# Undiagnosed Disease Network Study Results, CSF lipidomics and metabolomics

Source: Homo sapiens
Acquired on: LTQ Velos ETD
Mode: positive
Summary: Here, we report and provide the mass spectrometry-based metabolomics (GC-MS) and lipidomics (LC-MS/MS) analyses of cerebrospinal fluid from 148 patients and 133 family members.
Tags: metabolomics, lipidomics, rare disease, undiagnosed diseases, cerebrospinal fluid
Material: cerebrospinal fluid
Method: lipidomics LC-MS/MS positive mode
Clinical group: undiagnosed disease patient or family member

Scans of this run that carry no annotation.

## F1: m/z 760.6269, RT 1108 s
mz,intensity
146.982,11
577.562,100
578.566,11
701.555,50
702.560,6
760.629,4

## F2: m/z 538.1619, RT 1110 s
mz,intensity
281.097,8
282.080,4
283.091,11
505.095,40
520.150,6
521.098,100

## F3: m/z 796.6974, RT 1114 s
mz,intensity
93.067,14
184.074,100
231.931,15
238.010,18
284.803,14
372.812,13
425.011,14
522.390,15
646.430,13
663.709,12
776.770,13

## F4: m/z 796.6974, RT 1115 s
mz,intensity
184.004,37
227.149,9
277.245,9
427.243,9
440.260,10
472.207,9
479.264,8
523.399,11
538.392,16
558.265,18
589.511,8
613.458,46
614.418,15
633.618,12
671.418,13
672.376,11
677.350,9
736.391,16
737.453,37
738.555,100
743.475,12
753.521,31
754.487,41
755.528,20
756.491,8
758.490,10
760.522,20
761.508,24
762.599,9
763.283,21
766.280,31
766.888,9
777.192,8
778.415,41
779.551,30
787.517,8

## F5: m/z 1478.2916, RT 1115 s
mz,intensity
721.667,4
738.551,59
739.552,100
740.531,51
753.669,4
921.547,25
922.583,62
923.561,44

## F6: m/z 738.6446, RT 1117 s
mz,intensity
183.979,100
184.987,16
721.575,14

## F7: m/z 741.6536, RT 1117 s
mz,intensity
125.000,4
184.073,100
185.077,36
186.078,27
187.081,4

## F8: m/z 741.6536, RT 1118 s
mz,intensity
184.023,100
185.015,42
186.008,32
187.102,5
723.548,25

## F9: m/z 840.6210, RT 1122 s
mz,intensity
146.982,91
158.136,16
183.914,16
208.107,17
346.409,16
465.434,16
480.293,27
486.804,19
538.581,31
550.493,38
556.577,27
572.473,100
606.074,16
621.458,25
655.571,32
696.470,62
718.517,37
755.544,65
781.511,44
822.590,17

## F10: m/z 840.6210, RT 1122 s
mz,intensity
526.306,4
556.588,3
655.476,86
688.456,3
718.566,6
755.372,100
780.452,14
781.432,38
782.447,91
804.486,5
805.578,5
822.380,9

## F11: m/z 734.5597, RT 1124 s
mz,intensity
184.033,100
185.025,31
186.039,11
734.556,4

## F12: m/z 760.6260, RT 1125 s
mz,intensity
146.982,10
184.073,42
185.077,9
186.078,3
577.562,100
701.556,50
760.631,4

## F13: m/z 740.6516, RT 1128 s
mz,intensity
183.957,100
184.962,27
186.048,11
722.443,25
723.481,5

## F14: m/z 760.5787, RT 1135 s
mz,intensity
125.000,4
184.073,100
185.077,24
186.078,9
577.562,21
701.556,8

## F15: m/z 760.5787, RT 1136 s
mz,intensity
184.024,100
185.004,22
186.017,5
577.559,3
700.706,6
701.554,85

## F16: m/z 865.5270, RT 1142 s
mz,intensity
146.982,58
465.237,3
575.503,33
597.485,100
721.477,58
780.550,37

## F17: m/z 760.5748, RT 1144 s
mz,intensity
125.000,3
184.073,100
185.077,23
186.077,9
577.562,13
701.556,6

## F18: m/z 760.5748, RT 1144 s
mz,intensity
184.021,99
185.027,27
186.046,9
577.600,3
701.510,100

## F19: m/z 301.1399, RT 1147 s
mz,intensity
97.105,4
122.841,4
170.987,5
187.135,5
197.098,6
225.252,4
227.151,14
240.225,100
241.930,7
245.021,14
255.258,9
259.293,10
265.212,5
283.273,13
284.289,9

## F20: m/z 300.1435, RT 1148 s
mz,intensity
125.104,7
133.067,4
137.128,12
155.085,3
161.892,7
163.061,5
165.130,5
166.174,3
168.092,20
186.184,8
195.128,14
222.968,6
224.090,3
240.068,18
241.014,9
244.754,5
254.250,15
256.254,11
258.197,36
259.201,27
265.274,10
273.011,14
281.334,3
282.231,100
283.179,72

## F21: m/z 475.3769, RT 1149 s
mz,intensity
85.075,6
99.045,5
113.032,4
148.916,100
155.034,24
303.049,62
321.122,60
419.129,13
457.182,8

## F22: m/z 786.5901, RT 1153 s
mz,intensity
183.964,100
184.959,22
186.021,7

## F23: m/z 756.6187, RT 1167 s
mz,intensity
125.000,3
184.073,100
185.077,34
186.078,28
187.081,4

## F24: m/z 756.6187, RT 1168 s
mz,intensity
184.032,100
185.052,40
186.057,29
187.154,5

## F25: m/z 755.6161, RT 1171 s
mz,intensity
125.000,3
184.073,100
185.077,25
186.078,10

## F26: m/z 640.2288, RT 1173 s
mz,intensity
237.068,100
311.088,15
355.139,4
371.154,14
385.107,6
459.059,5

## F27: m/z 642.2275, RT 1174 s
mz,intensity
237.079,100
238.080,30
239.076,42
311.096,4

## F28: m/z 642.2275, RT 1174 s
mz,intensity
206.974,4
236.995,100
238.006,36
239.018,54
311.018,13
312.010,8
313.026,9
357.098,4
371.007,8
371.914,4
372.984,14
385.067,4
387.169,6
461.027,5
521.087,4
535.070,4

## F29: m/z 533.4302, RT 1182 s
mz,intensity
123.022,7
151.176,7
195.113,5
211.137,12
267.220,8
273.806,13
277.824,5
283.089,6
293.211,7
327.237,5
346.346,7
347.292,16
365.145,5
385.256,10
397.145,8
403.351,12
431.380,6
441.434,5
443.466,7
445.304,10
448.022,8
459.336,15
473.445,42
474.320,30
475.361,29
476.340,6
477.395,10
491.750,8
492.450,7
497.334,16
503.313,6
504.551,8
515.463,100
516.444,24
517.607,5
524.978,14

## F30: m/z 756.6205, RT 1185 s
mz,intensity
167.980,35
184.073,100
185.077,34
185.990,19
186.078,24
287.195,8
288.198,4
292.300,34
334.271,7
401.205,11
402.211,7
448.282,22
449.285,13
466.231,12
467.233,6
491.326,3
513.305,26
514.309,20
712.486,5
713.490,21

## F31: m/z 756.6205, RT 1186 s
mz,intensity
167.906,3
184.042,100
185.035,36
186.042,26
187.031,4
292.357,5
401.279,3
448.315,8
449.383,5
466.325,7
467.264,4
513.397,25
514.282,15
632.619,3
697.546,5
712.557,5
713.533,7

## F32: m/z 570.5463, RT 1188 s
mz,intensity
121.009,5
123.005,4
125.093,4
135.007,10
137.055,4
149.054,5
151.102,4
158.161,5
163.089,3
172.209,4
207.124,5
225.134,42
254.247,25
271.293,4
272.243,100
328.265,17
496.430,17
553.407,4

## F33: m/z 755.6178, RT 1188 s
mz,intensity
125.000,3
184.073,100
185.077,23
186.078,9
513.305,3

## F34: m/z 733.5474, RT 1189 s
mz,intensity
120.966,48
145.998,4
164.008,95
272.297,4
401.206,4
419.216,4
448.282,9
570.547,100
592.529,99
610.540,4
690.506,26
733.549,8

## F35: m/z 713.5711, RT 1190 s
mz,intensity
95.085,3
225.221,3
272.297,3
273.299,4
570.549,10
571.551,13
572.554,100

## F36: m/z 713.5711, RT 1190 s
mz,intensity
570.554,12
571.653,22
572.499,100

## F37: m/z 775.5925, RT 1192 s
mz,intensity
146.982,100
385.274,6
386.277,7
474.297,6
570.547,52
592.529,74
716.521,22
775.596,9

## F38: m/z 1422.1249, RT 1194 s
mz,intensity
569.667,5
570.511,100
571.526,3
710.946,11
711.566,54

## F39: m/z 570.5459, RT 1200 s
mz,intensity
121.078,5
123.052,5
134.996,12
137.023,7
149.093,6
153.026,5
163.199,5
165.107,3
195.151,4
207.145,5
225.109,51
226.164,4
254.218,23
272.211,100
273.213,10
283.130,5
328.170,13
371.213,10
496.386,15
510.468,4
514.496,4
552.366,7
553.288,23

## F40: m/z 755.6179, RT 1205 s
mz,intensity
125.000,3
184.073,100
185.077,24
186.078,9
513.306,4
